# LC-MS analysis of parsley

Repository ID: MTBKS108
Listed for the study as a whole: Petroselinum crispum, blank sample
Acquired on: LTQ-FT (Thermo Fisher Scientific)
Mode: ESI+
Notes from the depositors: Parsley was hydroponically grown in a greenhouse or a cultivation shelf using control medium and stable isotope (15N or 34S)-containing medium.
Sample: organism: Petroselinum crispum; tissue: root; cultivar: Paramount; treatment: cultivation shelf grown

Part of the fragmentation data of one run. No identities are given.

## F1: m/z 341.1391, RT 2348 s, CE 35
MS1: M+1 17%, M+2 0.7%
323.174	999
136.988	295
311.145	218
175.098	200
161.071	70
217.126	55
291.072	46
179.002	30

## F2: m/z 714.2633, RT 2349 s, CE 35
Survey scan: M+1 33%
678.986	999
311.217	408
340.948	276
323.218	189
678.321	90
680.120	63
251.226	31

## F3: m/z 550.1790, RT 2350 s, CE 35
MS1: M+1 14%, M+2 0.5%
406.955	999
424.841	746
338.877	655
388.976	650
230.918	398
248.989	324
320.806	254
374.188	195
303.057	190
497.061	186
301.172	159
531.137	124
260.946	105
532.013	98
302.210	91
284.920	76
373.144	63
460.911	62
212.997	55
514.431	45
267.004	44
478.726	43
504.609	42
273.208	40
502.911	37
479.338	35

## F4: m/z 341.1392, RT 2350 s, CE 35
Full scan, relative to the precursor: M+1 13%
323.158	999
136.993	235
175.095	201
311.069	177
217.148	40
161.009	37
179.112	35
291.232	32
299.919	30

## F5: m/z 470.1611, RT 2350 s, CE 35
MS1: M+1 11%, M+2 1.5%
308.109	999
224.129	60
451.775	60
452.414	55
453.439	33
331.131	31

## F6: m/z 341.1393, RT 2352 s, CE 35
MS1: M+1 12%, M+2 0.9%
323.215	999
137.006	256
311.147	235
175.044	186
161.060	62
217.082	53
291.296	40
179.087	39
309.171	30

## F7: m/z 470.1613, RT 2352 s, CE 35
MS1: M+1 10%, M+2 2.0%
308.201	999
451.241	77
224.104	70
452.498	57
461.235	38

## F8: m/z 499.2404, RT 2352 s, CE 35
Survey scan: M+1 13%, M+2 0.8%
481.327	999
463.336	454
335.361	386
480.419	224
367.305	130
319.214	102
323.269	72
455.449	57
333.349	55
391.962	55
482.448	45
290.180	44
201.240	42
464.675	40
303.265	40
337.132	40
289.274	32

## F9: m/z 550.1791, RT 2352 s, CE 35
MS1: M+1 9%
406.869	999
338.814	821
389.083	771
424.932	699
230.848	503
248.903	313
320.980	308
531.248	240
301.190	216
532.243	197
303.179	167
497.203	111
374.033	107
514.831	86
541.227	84
514.092	80
273.138	62
520.204	57
496.359	51
218.066	49
370.167	47
534.758	47
464.169	43
281.228	41
475.072	41
433.327	39
540.208	39
484.144	34
284.924	33
417.132	33
466.732	32
368.305	32
260.712	32
347.175	31
308.207	31
403.293	31

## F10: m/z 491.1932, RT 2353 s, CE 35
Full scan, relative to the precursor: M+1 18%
473.362	999
329.193	565
323.138	532
163.045	313
324.314	200
455.269	167
472.420	157
341.145	157
191.059	140
344.853	125
447.250	119
461.477	108
445.289	108
262.232	87
296.290	83
311.261	76
426.918	72
482.750	72
379.229	70
325.372	70
339.251	54
298.289	54
401.981	44
367.163	44
432.184	44
413.854	44
383.456	43
303.220	43
291.275	38
399.027	38
401.010	33

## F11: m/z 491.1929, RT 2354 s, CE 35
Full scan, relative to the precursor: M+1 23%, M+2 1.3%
329.187	999
162.934	461
473.080	407
323.263	393
161.023	366
455.242	326
311.136	194
324.379	178
407.217	168
401.058	143
185.130	118
395.289	92
425.463	92
358.122	87
411.364	71
347.312	63
304.352	62
172.222	61
305.334	56
367.445	56
175.028	56
340.794	56
399.321	54
265.077	51
343.997	51
428.227	51
255.041	46
294.878	46
331.351	46
442.865	46
242.122	46
400.158	46
368.886	46
260.933	41
294.237	41
436.660	41

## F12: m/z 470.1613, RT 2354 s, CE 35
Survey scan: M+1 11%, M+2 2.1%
308.178	999
224.232	87
451.177	46
452.530	41
453.275	39
331.145	32
317.112	32
